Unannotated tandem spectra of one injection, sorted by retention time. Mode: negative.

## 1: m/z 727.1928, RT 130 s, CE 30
- 199.0248: 1.000

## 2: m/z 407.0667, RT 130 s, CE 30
- 135.0468: 1.000
- 177.0195: 0.410
- 179.0339: 0.407
- 241.0031: 0.941

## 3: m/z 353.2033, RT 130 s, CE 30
- 111.0447: 0.062
- 134.0364: 0.078
- 135.0448: 1.000
- 137.0228: 0.063
- 161.0234: 0.064
- 173.0457: 0.666
- 179.0356: 0.297
- 191.0556: 0.630

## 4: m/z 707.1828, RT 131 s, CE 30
- 173.0471: 0.654
- 353.0870: 1.000
- 393.2970: 0.357
- 707.1903: 0.762

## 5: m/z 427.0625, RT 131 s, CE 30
- 135.0432: 0.461
- 173.0453: 0.379
- 179.0338: 1.000
- 201.0180: 0.374

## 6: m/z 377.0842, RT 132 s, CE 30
- 135.0450: 1.000

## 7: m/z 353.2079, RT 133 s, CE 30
- 111.0444: 0.137
- 134.0378: 0.103
- 135.0448: 1.000
- 137.0251: 0.050
- 155.0348: 0.064
- 161.0229: 0.085
- 173.0455: 0.726
- 179.0351: 0.466
- 191.0555: 0.569

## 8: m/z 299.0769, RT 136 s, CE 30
- 126.9046: 1.000

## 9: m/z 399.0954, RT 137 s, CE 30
- 135.0450: 1.000

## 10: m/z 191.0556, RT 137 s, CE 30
- 148.3427: 1.000

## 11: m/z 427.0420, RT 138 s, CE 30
- 201.0167: 0.461
- 391.0683: 1.000

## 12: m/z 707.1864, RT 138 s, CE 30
- 191.0579: 1.000

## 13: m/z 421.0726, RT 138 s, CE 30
- 157.0276: 0.250
- 173.0452: 0.289
- 179.0333: 0.310
- 201.0173: 1.000
- 244.2991: 0.101
- 375.0719: 0.321

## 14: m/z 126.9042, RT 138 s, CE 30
- 126.9031: 1.000

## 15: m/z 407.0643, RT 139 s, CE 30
- 139.4209: 0.793
- 241.0016: 1.000

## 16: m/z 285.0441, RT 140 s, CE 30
- 119.0500: 1.000

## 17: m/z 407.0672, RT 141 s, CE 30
- 241.0010: 1.000

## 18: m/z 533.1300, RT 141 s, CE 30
- 191.0543: 1.000

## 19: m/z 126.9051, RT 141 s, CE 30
- 126.9053: 1.000

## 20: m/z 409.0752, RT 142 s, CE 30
- 135.0441: 1.000

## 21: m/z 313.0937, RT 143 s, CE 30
- 151.0397: 1.000

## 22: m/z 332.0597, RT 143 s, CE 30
- 187.2449: 0.591
- 198.5290: 0.753
- 258.3391: 1.000

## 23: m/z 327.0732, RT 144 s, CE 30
- 129.0181: 1.000

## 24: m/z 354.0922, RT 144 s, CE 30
- 136.0477: 1.000

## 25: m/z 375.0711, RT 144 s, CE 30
- 217.6643: 1.000

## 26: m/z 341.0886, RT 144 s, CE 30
- 135.0447: 1.000

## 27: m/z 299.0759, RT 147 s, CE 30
- 137.0243: 1.000

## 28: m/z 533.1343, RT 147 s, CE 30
- 167.6503: 0.270
- 191.0564: 1.000

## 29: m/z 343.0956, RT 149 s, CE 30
- 135.0495: 1.000

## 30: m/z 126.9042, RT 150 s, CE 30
- 126.9045: 1.000

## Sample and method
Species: Ipomoea batatas
Instrument: Shimadzu LCMS-9030
Study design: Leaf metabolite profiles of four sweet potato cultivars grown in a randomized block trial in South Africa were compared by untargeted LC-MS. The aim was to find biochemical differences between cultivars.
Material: leaves
Strain: Jane
Extract: 80% methanol
Method: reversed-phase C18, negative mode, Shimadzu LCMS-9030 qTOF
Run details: chromatography: Reversed phase; Shim pack Velox C18 (100 x 2.1 mm, 2.7 um)
Dataset: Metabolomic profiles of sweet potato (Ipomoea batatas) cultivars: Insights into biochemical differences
